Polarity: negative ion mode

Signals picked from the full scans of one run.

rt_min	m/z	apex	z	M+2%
15.36	200.855	8.3e1	-	-
15.50	216.849	4.6e1	-	-
15.54	200.855	8.0e1	-	-
15.54	125.927	5.5e1	-	-
15.57	116.923	3.6e2	-	-
15.66	405.263	1.1e2	-	-
15.66	117.925	8.0e1	-	-
15.72	216.851	5.0e1	-	-
15.80	199.848	8.6e1	-	-
15.86	355.155	6.1e1	-	-
15.95	199.850	8.6e1	-	-
15.97	467.313	1.7e2	-	-
15.98	125.927	4.7e1	-	-
16.13	683.509	5.2e1	-	-
16.17	101.930	5.2e1	-	-
16.19	481.320	4.9e1	-	-
16.20	200.855	1.1e2	-	-
16.28	685.491	5.3e1	-	-
16.30	684.500	9.1e1	-	-
16.31	741.422	5.2e1	1	-
16.32	683.493	1.8e2	-	-
16.37	572.421	3.5e2	-	-
16.41	573.424	1.4e2	-	-
16.41	405.261	1.4e2	1	-
16.42	199.848	6.3e1	-	-
16.44	495.303	2.0e2	1	-
16.45	423.319	5.0e1	-	-
16.53	523.342	4.7e1	-	-
16.58	451.313	6.5e2	1	-
16.63	405.259	1.3e2	1	-
16.70	199.851	6.2e1	-	-
16.78	200.856	9.0e1	-	-
16.84	405.263	1.3e2	-	-
16.84	117.922	5.1e1	-	-
16.87	451.316	6.4e1	-	-
16.90	437.334	3.8e2	1	-
17.03	113.925	5.2e1	-	-
17.04	115.914	4.7e2	-	-
17.04	495.336	1.1e2	1	-
17.05	465.325	1.4e3	1	-
17.05	112.983	1.3e2	-	-
17.05	101.930	6.2e1	-	-
17.06	135.891	5.1e1	-	-
17.06	100.930	2.8e2	-	-
17.06	200.854	1.5e2	-	-
17.07	199.849	1.1e2	-	-
17.07	218.822	5.6e1	-	-
17.07	480.308	5.5e1	-	-
17.08	479.307	1.8e2	1	-
17.09	697.507	5.4e1	-	-
17.15	481.322	4.2e2	1	-
17.15	234.817	8.3e1	-	-
17.17	135.893	4.5e1	-	-
17.19	451.347	4.7e2	1	-
17.23	234.814	6.3e1	-	-
17.23	117.923	6.4e1	-	-
17.25	465.332	8.0e1	-	-
17.26	669.505	1.5e2	1	21
17.27	669.513	1.4e2	1	22
17.28	113.926	5.1e1	-	-
17.34	199.846	8.4e1	-	-
17.34	113.924	5.0e1	-	-
17.38	199.849	9.2e1	-	-
17.39	451.331	5.7e1	-	-
17.39	697.503	5.7e1	1	-
17.40	699.486	6.6e1	-	-
17.44	135.892	4.8e1	-	-
17.46	467.311	6.6e1	-	-
17.47	134.890	3.0e2	-	-
17.47	218.821	4.6e1	-	-
17.49	234.817	7.4e1	-	-
17.50	667.497	4.5e1	-	-
17.54	465.357	1.0e2	1	-
17.56	201.850	4.6e1	-	-
17.56	136.890	1.3e2	-	-
17.56	199.846	8.1e1	-	-
17.60	123.901	6.3e1	-	-
17.61	669.480	1.0e2	-	-
17.61	134.860	5.3e1	-	-
17.61	114.935	5.8e1	-	-
17.61	132.867	5.6e1	-	-
17.64	200.854	7.7e1	1	-
17.65	405.261	2.0e2	1	-
17.70	136.889	1.1e2	-	-
17.72	697.471	1.8e2	1	19
17.77	144.921	6.3e1	-	-
17.77	199.850	6.2e1	-	-
17.78	117.922	5.5e1	-	-
17.82	114.938	2.6e2	-	-
17.82	184.856	2.0e2	-	-
17.82	157.929	1.2e2	-	-
17.82	145.928	9.3e1	-	-
17.83	180.858	6.4e2	-	-
17.83	178.861	5.7e2	-	-
17.83	182.857	4.7e2	-	-
17.83	138.866	3.3e2	-	-
17.83	140.866	1.4e2	-	-
17.83	833.484	5.7e1	-	-
17.83	174.827	3.1e2	-	-
17.83	461.760	8.2e1	-	-
17.84	172.829	3.0e2	-	-
17.84	102.946	1.0e2	-	-
17.84	115.917	9.9e1	-	-
17.85	117.926	5.6e1	-	-
17.86	206.822	8.4e1	-	-
17.87	241.791	1.5e2	-	-
17.87	193.815	1.4e2	-	-
17.87	312.737	5.9e1	-	-
17.87	163.843	5.5e1	-	-
17.88	164.832	4.5e2	-	-
17.88	201.799	2.9e2	-	-
17.88	158.844	1.3e2	-	-
17.88	277.765	5.4e1	-	-
17.89	141.866	6.5e1	-	-
17.89	143.866	5.3e1	-	-
17.89	358.714	5.2e1	-	-
17.90	126.880	9.6e1	-	-
17.90	128.877	6.4e1	-	-
17.90	179.838	5.2e1	-	-
17.91	125.871	1.7e2	-	-
17.91	127.869	1.2e2	-	-
17.91	207.828	6.4e1	-	-
17.92	170.871	4.9e1	-	-
17.93	136.871	5.2e1	-	-
17.94	136.906	7.6e1	-	-
17.94	172.869	6.2e1	-	-
17.94	297.821	6.0e1	-	-
17.94	560.672	4.5e1	-	-
17.95	180.898	7.6e1	-	-
17.95	145.928	4.6e1	-	-
17.96	541.699	5.5e1	-	-
17.97	263.863	1.1e2	-	-
17.97	180.895	9.9e1	-	-
17.97	262.854	9.8e1	-	-
17.97	469.768	6.3e1	-	-
17.98	307.851	1.1e2	-	-
17.99	174.878	4.4e1	-	-
17.99	570.700	8.3e1	-	-
17.99	408.768	4.7e1	-	-
17.99	654.632	4.5e1	-	-
18.00	263.862	1.3e2	-	-
18.00	174.875	5.4e1	-	-
18.00	424.781	5.4e1	-	-
18.01	102.947	1.6e2	-	-
18.02	190.924	1.4e2	1	-
18.02	218.865	7.0e1	-	-
18.02	334.790	5.1e1	-	-
18.02	525.696	4.7e1	-	-
18.03	146.935	1.2e2	-	-
18.03	217.858	8.7e1	-	-
18.03	352.848	6.4e1	-	-
18.05	173.868	8.6e1	-	-
18.05	137.005	5.2e1	-	-
18.10	190.926	1.1e2	-	-
18.20	262.854	5.8e1	-	-
18.23	173.871	4.5e1	-	-
18.25	307.846	4.5e1	-	-
18.33	190.926	6.0e1	-	-
18.33	146.936	5.7e1	-	-
18.71	137.006	5.9e1	-	-
